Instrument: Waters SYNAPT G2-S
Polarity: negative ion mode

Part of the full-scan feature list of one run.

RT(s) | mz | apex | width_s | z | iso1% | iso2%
414 | 468.894 | 2.0e2 | 7 | - | - | -
415 | 526.294 | 3.6e2 | 12 | - | - | -
415 | 237.075 | 3.5e2 | 26 | - | - | -
415 | 150.002 | 2.9e2 | 6 | - | - | -
415 | 542.216 | 2.5e2 | 13 | - | - | -
415 | 954.539 | 2.3e2 | 25 | - | - | -
415 | 116.929 | 2.1e2 | 37 | - | - | -
418 | 744.555 | 4.7e2 | 11 | - | - | -
418 | 366.930 | 3.6e2 | 17 | - | - | -
418 | 176.929 | 3.0e2 | 33 | - | - | -
418 | 460.872 | 2.4e2 | 24 | - | - | -
418 | 344.875 | 2.4e2 | 26 | - | - | -
418 | 593.259 | 2.1e2 | 14 | - | - | -
419 | 828.570 | 3.6e2 | 27 | - | - | -
419 | 158.979 | 3.2e2 | 39 | - | - | -
419 | 582.271 | 2.8e2 | 10 | - | - | -
419 | 309.132 | 2.1e2 | 16 | - | - | -
419 | 186.930 | 1.9e2 | 11 | - | - | -
420 | 253.106 | 6.7e2 | 5 | - | - | -
420 | 831.591 | 2.8e2 | 27 | - | - | -
420 | 240.912 | 2.7e2 | 15 | - | - | -
420 | 127.040 | 2.4e2 | 18 | - | - | -
420 | 775.594 | 2.1e2 | 21 | - | - | -
420 | 275.170 | 2.0e2 | 9 | - | - | -
420 | 606.268 | 2.0e2 | 15 | - | - | -
421 | 213.964 | 4.5e2 | 49 | - | - | -
421 | 859.688 | 4.0e2 | 15 | - | - | -
421 | 836.533 | 3.5e2 | 9 | - | - | -
421 | 750.537 | 3.3e2 | 15 | - | - | -
421 | 392.884 | 2.9e2 | 8 | - | - | -
421 | 638.260 | 2.8e2 | 8 | - | - | -
421 | 284.268 | 2.8e2 | 46 | - | - | -
421 | 367.135 | 2.8e2 | 11 | - | - | -
421 | 176.960 | 2.6e2 | 48 | - | - | -
421 | 844.685 | 2.4e2 | 14 | - | - | -
422 | 225.113 | 8.1e2 | 24 | - | - | -
422 | 263.877 | 3.7e2 | 5 | - | - | -
422 | 569.273 | 3.6e2 | 13 | - | - | -
422 | 283.154 | 3.1e2 | 12 | - | - | -
422 | 167.108 | 3.0e2 | 28 | - | - | -
422 | 647.010 | 2.9e2 | 4 | - | - | -
422 | 544.229 | 2.5e2 | 21 | - | - | -
422 | 548.223 | 2.2e2 | 6 | - | - | -
423 | 375.064 | 1.3e3 | 4 | - | - | -
423 | 301.060 | 1.1e3 | 4 | - | - | -
423 | 443.051 | 1.0e3 | 4 | - | - | -
423 | 127.113 | 1.0e3 | 4 | - | - | -
423 | 307.077 | 7.6e2 | 4 | - | - | -
423 | 511.036 | 6.0e2 | 3 | - | - | -
423 | 235.099 | 5.8e2 | 4 | - | - | -
423 | 369.046 | 4.4e2 | 5 | - | - | -
423 | 228.160 | 4.2e2 | 4 | - | - | -
423 | 153.092 | 4.1e2 | 5 | - | - | -
423 | 276.947 | 2.5e2 | 11 | - | - | -
423 | 258.916 | 2.4e2 | 14 | - | - | -
423 | 326.902 | 2.2e2 | 22 | - | - | -
423 | 197.082 | 2.0e2 | 8 | - | - | -
424 | 300.911 | 2.8e2 | 12 | - | - | -
424 | 213.014 | 2.1e2 | 21 | - | - | -
425 | 487.234 | 3.3e2 | 5 | - | - | -
425 | 594.274 | 2.7e2 | 11 | - | - | -
425 | 660.861 | 2.5e2 | 11 | - | - | -
425 | 222.961 | 2.4e2 | 33 | - | - | -
425 | 660.248 | 2.0e2 | 6 | - | - | -
426 | 233.967 | 1.1e3 | 6 | - | - | -
426 | 810.525 | 1.0e3 | 12 | - | - | -
426 | 169.971 | 6.9e2 | 4 | - | - | -
426 | 496.272 | 2.4e2 | 13 | - | - | -
426 | 510.879 | 2.2e2 | 18 | - | - | -
427 | 398.879 | 7.3e2 | 4 | - | - | -
427 | 164.971 | 4.9e2 | 4 | - | - | -
427 | 309.100 | 3.2e2 | 19 | - | - | -
427 | 931.515 | 2.0e2 | 8 | - | - | -
429 | 311.932 | 4.1e2 | 8 | - | - | -
429 | 191.106 | 2.7e2 | 6 | - | - | -
429 | 528.859 | 2.2e2 | 11 | - | - | -
430 | 251.127 | 3.0e2 | 10 | - | - | -
430 | 503.294 | 2.2e2 | 8 | - | - | -
431 | 836.540 | 3.5e2 | 10 | 1 | 48 | -
432 | 357.140 | 5.2e2 | 19 | - | - | -
432 | 193.124 | 2.6e2 | 48 | - | - | -
432 | 269.139 | 2.6e2 | 6 | - | - | -
432 | 385.937 | 2.4e2 | 38 | - | - | -
432 | 683.255 | 2.4e2 | 6 | - | - | -
432 | 173.118 | 2.2e2 | 11 | - | - | -
433 | 312.133 | 4.8e2 | 21 | - | - | -
433 | 590.271 | 3.3e2 | 11 | - | - | -
433 | 442.894 | 3.1e2 | 22 | - | - | -
433 | 534.876 | 2.9e2 | 9 | - | - | -
433 | 162.968 | 2.4e2 | 6 | - | - | -
433 | 566.267 | 2.1e2 | 7 | - | - | -
434 | 209.080 | 5.4e2 | 8 | - | - | -
434 | 477.282 | 4.7e2 | 16 | - | - | -
434 | 295.116 | 3.7e2 | 22 | - | - | -
434 | 812.531 | 3.3e2 | 20 | - | - | -
434 | 265.875 | 3.3e2 | 25 | - | - | -
434 | 618.226 | 2.9e2 | 18 | - | - | -
434 | 181.087 | 2.9e2 | 17 | - | - | -
434 | 840.211 | 2.3e2 | 7 | - | - | -
434 | 565.259 | 2.1e2 | 6 | - | - | -
